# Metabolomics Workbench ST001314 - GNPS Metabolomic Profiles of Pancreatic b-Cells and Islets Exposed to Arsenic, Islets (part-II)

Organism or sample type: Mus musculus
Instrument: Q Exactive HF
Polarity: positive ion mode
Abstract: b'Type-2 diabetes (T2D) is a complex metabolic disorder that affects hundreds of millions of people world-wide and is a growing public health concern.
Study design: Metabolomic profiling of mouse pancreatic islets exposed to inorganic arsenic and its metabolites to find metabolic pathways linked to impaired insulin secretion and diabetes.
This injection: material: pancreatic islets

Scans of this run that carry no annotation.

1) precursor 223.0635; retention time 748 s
mz_values: [57.070,73.047,84.960,90.948,127.956,141.064,145.017,145.966,149.023,159.982,163.028,163.977,177.965,191.024,191.104,200.095,207.032,208.034,209.011,217.113,223.062]
intensity_values: [5,5,6,2,4,2,2,6,3,3,4,5,5,3,2,4,29,2,21,7,100]

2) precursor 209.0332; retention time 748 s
mz_values: [84.960,98.986,100.959,101.986,102.970,116.984,116.998,120.981,131.002,134.997,135.008,144.948,144.990,149.011,162.959,162.997,177.009,181.007]
intensity_values: [100,5,3,2,15,1,2,3,1,1,1,1,10,2,2,26,6,4]

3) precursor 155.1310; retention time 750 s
mz_values: [60.081,80.993,90.903,95.008,97.008,99.003,106.943,108.959,108.990,111.023,113.019,118.943,120.959,122.930,122.975,123.003,124.953,127.003,127.034,136.954,140.942,141.013]
intensity_values: [18,3,4,6,1,10,15,16,2,2,100,1,2,2,4,9,2,2,11,2,3,56]

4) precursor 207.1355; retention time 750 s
mz_values: [56.965,84.960,98.959,99.960,142.950,145.963,146.968,146.995,160.960,161.012,164.978,165.008,174.975,175.025,177.957,178.958,178.995,179.956,190.032,192.969,193.974,207.138]
intensity_values: [9,54,100,12,44,10,30,12,88,15,22,13,15,9,10,53,11,9,9,47,9,56]

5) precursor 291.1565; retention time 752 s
mz_values: [56.965,71.952,72.960,84.960,137.057,176.080,213.079,216.949,230.938,231.090,235.091,243.251,244.926,245.060,245.105,248.943,249.101,258.927,261.887,276.939,277.921,291.155]
intensity_values: [6,1,1,5,3,10,7,1,1,24,1,3,1,2,4,2,7,1,4,2,4,100]

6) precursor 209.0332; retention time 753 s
mz_values: [84.960,98.987,100.958,101.986,102.970,116.985,116.998,120.981,131.002,134.997,144.948,144.990,149.012,162.959,162.998,177.009,181.005]
intensity_values: [100,5,3,2,14,1,2,3,1,2,1,9,2,3,26,6,4]

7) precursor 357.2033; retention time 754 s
mz_values: [56.965,90.976,91.057,148.994,158.927,220.935,269.034,296.969,297.033,298.170,299.049,311.055,312.976,315.043,325.028,325.118,326.032,326.160,329.902,343.037,343.129,344.043]
intensity_values: [10,5,5,5,9,5,5,5,37,7,5,5,5,12,62,9,7,5,7,100,6,8]

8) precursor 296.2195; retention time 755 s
mz_values: [69.069,84.958,130.980,144.002,144.997,159.013,193.030,217.066,221.062,225.882,233.065,235.080,237.101,250.895,251.117,264.193,264.254,264.285,265.194,278.221,281.907,283.103]
intensity_values: [2,3,3,4,23,4,2,3,2,2,4,4,4,2,3,100,3,2,6,5,2,9]

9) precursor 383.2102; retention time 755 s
mz_values: [56.965,70.980,71.952,72.960,121.062,123.041,135.078,137.058,195.069,201.081,213.080,214.082,219.090,227.096,231.035,231.090,232.094,245.107,249.100,351.185,369.012,369.195]
intensity_values: [29,2,6,6,7,7,3,7,9,6,72,2,3,7,2,100,3,11,17,21,2,24]

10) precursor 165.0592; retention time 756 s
mz_values: [70.980,84.960,91.939,102.009,102.970,104.948,104.963,105.965,106.004,106.964,116.986,119.019,120.020,120.981,121.016,122.958,125.039,134.036,134.996,138.030,138.954,152.969]
intensity_values: [4,100,4,3,16,17,3,4,3,17,7,3,20,6,10,3,3,3,8,5,3,4]

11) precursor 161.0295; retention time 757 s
mz_values: [88.021,95.009,96.938,97.004,103.939,105.003,113.019,114.949,115.015,116.966,119.016,119.951,127.035,128.964,129.030,132.958,133.025,137.031,146.973,147.016,147.041,159.013]
intensity_values: [2,2,14,4,2,2,13,10,100,2,5,2,41,2,96,12,18,2,13,8,12,4]

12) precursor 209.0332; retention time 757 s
mz_values: [84.960,93.070,98.986,100.958,101.986,102.970,116.984,116.998,120.980,131.002,134.997,135.117,144.947,144.990,149.012,149.133,162.959,162.997,177.008,181.005]
intensity_values: [100,1,6,3,2,15,2,3,3,1,2,1,1,9,2,1,2,25,6,3]

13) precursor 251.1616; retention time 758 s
mz_values: [57.070,84.959,98.984,174.956,174.995,176.968,188.970,191.061,192.965,204.930,204.970,205.011,206.979,207.979,218.983,219.021,219.051,219.137,220.998,222.980,236.991,251.164]
intensity_values: [3,5,27,2,3,3,14,3,6,3,3,18,36,3,11,2,7,4,6,3,27,100]

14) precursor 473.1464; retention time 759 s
mz_values: [205.023,266.978,309.119,409.174,410.175,417.083,418.088,455.131,473.146]
intensity_values: [4,2,1,13,1,7,1,1,100]

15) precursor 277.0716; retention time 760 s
mz_values: [53.082,84.959,123.080,128.013,165.047,173.077,181.123,204.932,213.043,220.909,231.053,231.926,235.169,244.927,245.151,248.932,249.936,262.930,262.987,263.948,277.071]
intensity_values: [1,5,7,1,1,2,2,2,2,2,4,1,5,2,3,3,3,4,2,2,100]

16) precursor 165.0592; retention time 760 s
mz_values: [70.980,84.960,91.939,95.049,102.009,102.970,104.948,104.964,105.965,106.964,116.986,119.019,120.020,120.981,121.015,122.959,125.039,134.036,134.996,138.031,149.060,152.969]
intensity_values: [4,100,4,14,3,15,19,4,4,19,7,3,20,5,10,3,3,3,8,5,3,4]

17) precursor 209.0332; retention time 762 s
mz_values: [84.960,98.986,100.958,101.986,102.970,116.984,116.998,120.980,134.997,144.948,144.990,149.012,162.959,162.998,177.008,181.005]
intensity_values: [100,5,3,2,13,1,2,3,2,1,11,2,2,25,5,3]

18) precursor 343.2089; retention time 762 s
mz_values: [84.960,102.971,121.028,149.059,219.150,223.028,241.038,255.053,259.049,259.897,279.053,285.877,297.064,297.877,298.068,311.071,311.161,311.893,315.074,315.886,329.907,343.209]
intensity_values: [57,6,2,11,2,3,15,1,5,2,9,2,67,5,4,11,2,2,12,13,5,100]

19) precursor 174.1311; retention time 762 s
mz_values: [57.070,81.945,84.944,98.959,114.964,116.966,117.966,118.068,118.964,130.982,131.982,132.082,132.979,142.949,145.998,157.998,159.016,159.104,160.014,160.962,161.010,174.129]
intensity_values: [2,2,2,20,4,2,3,9,2,2,5,10,2,4,3,3,4,3,41,6,20,100]

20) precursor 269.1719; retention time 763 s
mz_values: [84.960,90.977,107.086,109.102,135.118,147.082,163.113,163.149,165.165,190.952,208.964,210.939,218.061,222.901,222.979,228.905,237.085,237.146,237.200,240.910,254.928,269.175]
intensity_values: [7,3,3,4,3,2,5,3,2,2,3,3,4,6,3,2,8,100,3,12,2,90]

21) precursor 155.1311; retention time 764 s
mz_values: [60.081,80.993,90.903,90.949,95.008,99.003,106.943,108.959,108.990,111.022,113.019,118.944,120.960,122.930,122.975,123.003,124.954,127.001,127.034,136.954,140.940,141.013]
intensity_values: [17,3,3,1,6,8,16,16,2,2,100,1,2,2,4,10,2,1,10,2,3,52]

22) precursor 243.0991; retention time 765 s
mz_values: [80.948,81.070,95.085,105.071,110.900,132.903,147.117,155.083,165.127,181.918,184.911,196.919,196.967,199.926,202.923,210.939,214.929,214.978,226.081,228.946,229.077,243.096]
intensity_values: [4,5,4,3,3,4,7,3,5,5,5,7,8,3,4,11,7,9,8,8,5,100]

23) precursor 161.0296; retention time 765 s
mz_values: [86.993,88.022,96.938,97.004,102.949,105.003,113.019,114.948,115.015,119.016,119.951,127.035,128.964,129.030,132.959,133.025,133.065,137.031,146.973,147.016,147.041,159.014]
intensity_values: [2,2,13,4,2,2,16,9,98,5,3,45,2,100,13,18,2,2,13,8,13,4]

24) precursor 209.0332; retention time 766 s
mz_values: [84.960,98.987,100.958,101.986,102.970,116.985,116.998,120.981,131.002,134.997,136.953,144.990,149.012,153.091,162.959,162.997,177.007,181.007]
intensity_values: [100,5,4,2,13,2,2,3,1,2,1,9,2,1,2,24,5,3]

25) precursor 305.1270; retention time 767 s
mz_values: [56.965,84.960,86.974,90.976,102.969,114.970,132.981,139.133,140.143,146.993,150.992,160.975,165.004,168.999,178.986,193.002,196.993,246.901,263.902,273.144,291.104,291.938]
intensity_values: [5,28,3,9,5,22,34,7,3,4,36,73,4,7,100,13,4,4,4,3,7,3]

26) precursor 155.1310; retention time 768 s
mz_values: [60.081,80.993,90.903,90.949,95.008,99.003,106.943,108.959,108.990,111.024,113.019,118.943,120.959,122.930,122.974,123.003,124.954,127.002,127.034,136.955,140.942,141.014]
intensity_values: [19,3,4,1,7,10,17,18,2,2,100,1,2,2,4,10,2,2,11,2,3,56]

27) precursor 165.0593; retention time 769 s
mz_values: [70.980,84.960,88.990,91.940,102.009,102.970,104.948,104.964,105.965,106.004,106.964,116.986,119.019,120.020,120.981,121.016,122.958,134.036,134.996,138.031,138.953,152.970]
intensity_values: [4,100,3,5,4,13,20,4,4,2,19,7,4,22,4,11,3,3,6,5,3,4]

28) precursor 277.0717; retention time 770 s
mz_values: [79.053,84.960,140.139,230.922,231.049,231.092,231.927,235.169,244.922,245.154,248.933,262.931,262.987,277.072]
intensity_values: [2,5,4,3,6,7,4,3,3,3,5,7,4,100]

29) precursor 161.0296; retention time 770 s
mz_values: [88.021,95.009,96.938,97.004,102.948,103.940,113.019,114.948,115.014,119.017,119.951,127.035,128.964,129.030,132.958,133.025,133.064,137.030,146.973,147.016,147.041,159.013]
intensity_values: [2,2,16,4,2,2,15,10,100,6,2,44,2,96,12,17,2,3,13,10,9,4]

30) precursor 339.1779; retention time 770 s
mz_values: [83.073,84.959,163.009,180.035,181.019,221.074,279.088,307.181,310.897,311.047,321.132,329.051,339.174]
intensity_values: [1,2,3,6,2,8,1,11,2,14,2,4,100]

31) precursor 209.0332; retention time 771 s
mz_values: [84.960,98.987,100.958,101.987,102.970,116.985,116.998,120.980,131.002,134.997,144.949,144.990,149.011,162.959,162.997,177.009,181.004,195.021]
intensity_values: [100,4,4,2,15,2,2,4,1,2,1,8,2,4,25,6,4,1]

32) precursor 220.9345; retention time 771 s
mz_values: [57.070,84.960,90.977,102.970,106.086,121.102,160.922,161.013,163.028,165.088,175.028,175.148,180.036,192.985,193.034,203.064,206.930,207.006,207.051]
intensity_values: [3,26,100,4,32,2,3,3,2,3,9,3,3,16,2,3,3,7,3]

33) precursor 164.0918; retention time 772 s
mz_values: [56.942,68.982,72.937,74.953,86.953,87.971,88.968,90.948,99.935,101.008,104.963,105.935,117.946,118.943,119.019,122.974,131.961,132.958,135.956,137.029,149.973,150.969]
intensity_values: [11,16,23,18,11,14,39,22,63,33,100,14,59,17,91,15,19,31,14,11,13,25]

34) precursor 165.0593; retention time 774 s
mz_values: [70.980,84.960,87.993,91.939,102.009,102.970,104.948,104.963,105.965,106.004,106.964,116.986,119.019,120.020,120.981,121.016,122.957,134.036,134.996,138.031,138.953,152.969]
intensity_values: [4,100,3,5,4,15,21,5,5,3,21,7,4,25,6,11,4,3,7,5,3,4]

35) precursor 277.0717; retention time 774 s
mz_values: [84.959,140.139,173.078,220.906,221.942,231.053,231.138,231.928,248.934,249.934,262.930,262.986,263.944,277.071]
intensity_values: [9,3,5,5,3,6,3,3,7,4,8,5,4,100]

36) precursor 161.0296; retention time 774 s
mz_values: [88.021,95.009,96.938,97.004,105.003,113.019,114.949,115.014,119.016,119.085,119.951,127.034,128.966,129.030,132.959,133.025,133.065,137.031,146.973,147.016,147.041,159.014]
intensity_values: [2,2,14,4,2,14,9,100,6,3,3,44,2,96,14,19,2,2,13,9,13,3]

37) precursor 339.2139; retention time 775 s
mz_values: [60.081,163.012,181.022,293.036,307.107,307.188,308.109,308.189,311.049,312.048,321.142,325.125,329.057]
intensity_values: [2,2,2,4,33,100,3,6,16,3,5,4,4]

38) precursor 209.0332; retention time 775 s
mz_values: [57.070,84.960,98.986,100.959,101.986,102.970,116.985,116.998,120.981,124.052,131.002,134.996,135.080,139.075,144.948,144.990,149.012,162.959,162.996,167.070,177.007,181.005]
intensity_values: [1,100,5,4,2,13,2,2,2,2,1,1,2,3,2,10,2,3,25,2,5,3]

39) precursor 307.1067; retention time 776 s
mz_values: [84.960,90.977,96.068,186.924,204.933,214.918,215.097,216.901,218.867,218.906,232.928,233.106,239.162,249.183,249.772,250.939,251.117,260.893,261.104,275.113,278.906,307.108]
intensity_values: [9,7,2,2,2,3,2,3,2,3,12,7,11,14,2,7,2,4,3,3,2,100]

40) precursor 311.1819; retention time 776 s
mz_values: [60.081,61.085,84.960,107.083,164.036,197.911,208.882,209.116,225.879,232.928,235.891,237.111,250.938,264.873,265.941,293.214,297.042,297.154]
intensity_values: [100,2,9,2,2,3,4,4,2,8,2,4,4,4,5,3,3,3]

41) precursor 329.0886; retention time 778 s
mz_values: [69.070,84.960,98.984,110.147,174.992,176.989,252.994,255.819,297.136,311.167,315.145,329.088]
intensity_values: [1,4,41,1,9,3,2,1,7,1,3,100]

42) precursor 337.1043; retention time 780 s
mz_values: [84.959,218.868,219.869,220.880,221.107,234.893,248.877,258.859,276.869,290.886,305.101,308.893,309.900,322.913,323.117,323.918]
intensity_values: [20,100,15,37,14,17,14,20,20,12,17,77,18,36,46,12]

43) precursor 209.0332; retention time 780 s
mz_values: [84.960,98.987,100.958,101.986,102.970,116.985,116.998,120.981,134.997,144.949,144.989,149.012,162.959,162.997,177.011,181.006]
intensity_values: [100,5,4,2,14,2,2,3,2,2,8,2,3,25,5,3]

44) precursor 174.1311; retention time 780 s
mz_values: [57.070,84.944,98.960,114.964,116.967,117.966,118.068,118.963,130.982,131.982,132.081,132.979,142.949,145.089,145.998,157.998,159.016,159.104,160.014,160.961,161.010,174.129]
intensity_values: [2,3,27,4,3,4,8,2,2,5,10,3,5,2,3,3,5,3,44,8,22,100]

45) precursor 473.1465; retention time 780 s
mz_values: [60.081,181.027,409.175,410.178,473.146]
intensity_values: [8,1,48,6,100]

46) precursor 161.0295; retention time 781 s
mz_values: [88.021,95.008,96.937,97.004,101.008,102.948,105.003,113.019,114.948,115.014,119.016,119.950,127.035,129.030,130.943,132.959,133.025,137.030,146.973,147.015,147.041,159.014]
intensity_values: [2,3,14,4,2,2,2,15,9,100,5,2,43,97,2,12,17,2,11,9,12,3]

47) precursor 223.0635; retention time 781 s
mz_values: [84.959,90.948,127.957,145.017,145.966,149.024,149.962,159.984,162.997,163.029,163.977,167.972,177.964,177.995,181.990,191.023,191.106,194.983,195.978,207.034,209.007,223.060]
intensity_values: [27,13,20,12,46,26,11,12,9,40,43,11,44,24,10,36,12,9,12,19,10,100]

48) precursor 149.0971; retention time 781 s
mz_values: [56.942,72.937,74.953,84.960,85.963,86.954,86.964,87.972,88.932,88.968,90.948,101.008,102.948,102.970,103.967,104.963,106.073,118.979,119.019,122.974,132.102,136.990]
intensity_values: [7,17,5,55,25,21,4,5,4,24,16,3,16,5,3,100,5,24,14,23,5,19]

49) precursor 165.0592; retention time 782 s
mz_values: [70.980,84.960,88.990,91.939,102.009,102.970,104.948,104.964,105.965,106.004,106.964,116.986,119.019,120.020,120.981,121.016,122.959,125.039,134.036,134.996,138.031,152.970]
intensity_values: [4,100,3,5,4,15,22,4,5,3,22,8,4,25,6,12,4,3,3,8,6,5]

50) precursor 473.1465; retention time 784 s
mz_values: [60.081,221.064,364.672,409.174,409.300,410.176,473.144]
intensity_values: [17,1,1,49,1,4,100]

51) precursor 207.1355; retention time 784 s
mz_values: [84.960,98.960,99.961,102.970,128.957,142.949,143.950,146.968,146.995,160.960,161.010,161.960,164.978,165.007,174.976,177.957,178.958,179.957,192.970,192.998,193.972,207.136]
intensity_values: [49,100,14,9,9,52,9,28,11,98,10,13,27,18,15,12,49,14,47,8,11,62]

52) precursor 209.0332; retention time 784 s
mz_values: [84.960,98.987,100.958,101.987,102.970,116.985,116.999,120.981,134.997,135.081,144.949,144.989,149.011,162.959,162.996,177.008,181.003,195.020]
intensity_values: [100,4,4,1,14,2,2,4,2,2,1,8,2,3,26,6,4,1]

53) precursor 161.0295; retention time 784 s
mz_values: [83.930,88.022,96.938,97.004,102.948,103.939,105.003,113.019,114.948,115.015,119.016,119.951,127.035,128.964,129.030,132.959,133.025,137.029,146.973,147.016,147.041,159.013]
intensity_values: [2,2,14,4,2,2,2,13,8,100,6,2,43,3,96,11,16,2,12,9,11,4]

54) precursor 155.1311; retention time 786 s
mz_values: [60.081,80.993,90.903,93.935,95.008,99.003,106.943,108.959,108.987,111.023,113.019,118.943,120.959,122.930,122.975,123.003,124.954,127.000,127.035,136.955,140.942,141.014]
intensity_values: [22,2,4,2,7,10,21,20,3,2,100,2,3,2,4,10,3,1,11,2,2,58]

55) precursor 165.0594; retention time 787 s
mz_values: [70.980,84.960,88.991,91.939,102.009,102.970,104.948,104.963,105.965,106.004,106.964,116.986,119.019,120.020,120.981,121.016,122.958,134.036,134.996,138.031,138.953,152.969]
intensity_values: [5,100,3,6,5,14,23,4,4,3,22,7,4,25,5,13,4,3,7,6,3,5]

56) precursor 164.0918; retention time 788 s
mz_values: [56.942,68.982,72.937,74.953,86.953,86.993,87.971,88.968,90.948,99.935,101.008,104.963,105.935,117.946,118.943,119.019,122.974,131.961,132.958,135.957,149.973,150.969]
intensity_values: [12,16,22,21,11,12,15,42,21,75,37,100,15,63,16,95,15,23,32,12,16,23]

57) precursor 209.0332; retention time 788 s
mz_values: [84.960,98.986,100.959,101.986,102.970,116.985,116.998,120.981,134.997,144.948,144.990,149.012,162.960,162.997,177.008,181.004]
intensity_values: [100,5,3,2,15,2,2,3,2,2,8,2,3,26,6,3]

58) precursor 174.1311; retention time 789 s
mz_values: [84.944,88.021,98.959,114.964,116.966,117.966,118.068,118.964,130.982,131.982,132.081,132.978,142.949,145.090,145.998,157.999,159.016,159.104,160.014,160.961,161.010,174.129]
intensity_values: [3,2,26,5,3,3,7,2,3,5,11,3,5,2,2,3,5,3,47,7,22,100]

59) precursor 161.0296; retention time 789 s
mz_values: [86.993,95.009,96.938,97.004,101.008,103.940,105.003,113.019,114.948,115.014,119.016,119.950,127.034,128.963,129.030,132.958,133.025,137.030,146.973,147.016,147.040,159.013]
intensity_values: [2,2,14,5,2,2,2,14,8,100,5,2,42,2,97,11,17,2,11,9,10,3]

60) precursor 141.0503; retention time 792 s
mz_values: [75.100,82.946,95.008,96.962,99.004,113.019,123.043,127.035,128.038]
intensity_values: [6,4,6,9,4,74,7,100,3]

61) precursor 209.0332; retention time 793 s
mz_values: [84.960,98.986,100.958,101.986,102.970,116.985,116.999,120.981,131.003,134.997,135.010,144.948,144.990,149.012,162.959,162.997,177.009,181.004]
intensity_values: [100,5,4,1,14,2,2,3,1,2,1,2,8,2,3,25,5,3]

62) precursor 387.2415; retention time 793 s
mz_values: [56.965,60.081,84.960,174.992,185.013,189.005,197.084,203.022,215.096,229.112,233.106,234.109,247.121,251.117,252.119,265.130,341.062,355.136,355.213,369.196,373.230]
intensity_values: [2,4,1,1,1,1,6,2,31,2,100,4,10,31,1,3,2,4,4,8,18]

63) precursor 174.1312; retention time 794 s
mz_values: [84.943,98.959,114.964,116.967,117.966,118.067,118.964,130.982,131.982,132.081,132.978,142.949,145.089,145.998,146.995,157.998,159.016,159.104,160.014,160.961,161.010,174.129]
intensity_values: [3,25,4,3,4,7,2,3,5,11,3,4,2,3,2,3,5,3,46,8,22,100]
